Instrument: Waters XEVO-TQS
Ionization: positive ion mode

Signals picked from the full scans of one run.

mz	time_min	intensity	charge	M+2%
96.733	11.60	2.0e7	-	-
54.976	11.60	2.0e7	-	-
92.955	11.60	2.0e7	-	-
54.848	11.60	1.9e7	-	-
80.658	11.60	1.9e7	-	-
95.324	11.60	1.9e7	-	-
241.398	11.60	1.8e7	-	-
96.989	11.61	2.7e7	-	-
96.797	11.61	2.6e7	-	-
97.182	11.61	2.5e7	-	-
96.925	11.61	2.4e7	-	-
97.310	11.61	2.2e7	-	-
81.235	11.61	2.1e7	-	-
93.147	11.61	2.1e7	-	-
94.748	11.61	2.1e7	-	-
96.669	11.61	2.0e7	-	-
132.981	11.63	2.3e7	-	-
82.964	11.63	2.1e7	-	-
164.297	11.63	2.0e7	-	-
82.772	11.63	1.9e7	-	-
83.220	11.65	1.8e7	-	-
308.249	11.66	2.9e7	-	-
308.057	11.66	2.8e7	-	-
80.850	11.66	2.3e7	-	-
133.301	11.66	2.1e7	-	-
83.284	11.66	1.8e7	-	-
449.241	11.68	5.6e7	-	-
448.985	11.68	5.2e7	-	-
308.121	11.68	3.4e7	-	-
308.377	11.68	3.1e7	-	-
308.185	11.68	3.0e7	-	-
307.929	11.68	2.9e7	-	-
307.993	11.68	2.8e7	-	-
308.505	11.68	2.5e7	-	-
308.441	11.68	2.4e7	-	-
307.865	11.68	2.4e7	-	-
95.004	11.68	2.3e7	-	-
307.801	11.68	2.3e7	-	-
315.356	11.68	2.0e7	-	-
442.070	11.68	1.8e7	-	-
442.262	11.68	1.8e7	-	-
132.789	11.70	2.3e7	-	-
133.237	11.70	2.3e7	-	-
133.109	11.70	2.3e7	-	-
83.156	11.70	2.2e7	-	-
314.908	11.70	2.0e7	-	-
314.780	11.70	1.8e7	-	-
307.737	11.70	1.8e7	-	-
315.485	11.70	1.8e7	-	-
343.210	11.71	3.6e7	-	-
343.018	11.71	3.4e7	-	-
308.313	11.71	3.1e7	-	-
343.402	11.71	3.1e7	-	-
342.890	11.71	2.7e7	-	-
315.036	11.71	2.4e7	-	-
315.164	11.71	2.4e7	-	-
427.280	11.71	2.3e7	-	-
343.594	11.71	2.2e7	-	-
280.010	11.71	2.1e7	-	-
80.722	11.71	2.1e7	-	-
426.960	11.71	2.0e7	-	-
280.331	11.71	2.0e7	-	-
449.433	11.73	5.4e7	-	-
449.497	11.73	5.0e7	-	-
343.146	11.73	3.5e7	-	-
343.082	11.73	3.4e7	-	-
343.338	11.73	3.2e7	-	-
343.466	11.73	2.8e7	-	-
427.152	11.73	2.7e7	-	-
342.826	11.73	2.6e7	-	-
427.344	11.73	2.5e7	-	-
427.024	11.73	2.5e7	-	-
314.972	11.73	2.4e7	-	-
427.408	11.73	2.3e7	-	-
315.292	11.73	2.2e7	-	-
427.088	11.73	2.2e7	-	-
342.762	11.73	2.2e7	-	-
427.472	11.73	2.1e7	-	-
214.375	11.73	2.1e7	-	-
427.536	11.73	2.1e7	-	-
449.818	11.73	2.1e7	-	-
279.882	11.73	1.9e7	-	-
409.288	11.73	1.8e7	-	-
369.206	11.73	1.7e7	-	-
279.690	11.73	1.6e7	-	-
449.177	11.75	5.6e7	-	-
449.113	11.75	5.6e7	-	-
449.049	11.75	5.1e7	-	-
449.561	11.75	4.7e7	-	-
448.921	11.75	4.6e7	-	-
342.954	11.75	3.6e7	-	-
343.274	11.75	3.2e7	-	-
449.690	11.75	2.9e7	-	-
343.530	11.75	2.5e7	-	-
427.216	11.75	2.4e7	-	-
280.075	11.75	2.2e7	-	-
280.138	11.75	2.2e7	-	-
450.266	11.75	2.0e7	-	-
315.420	11.75	1.9e7	-	-
132.661	11.75	1.9e7	-	-
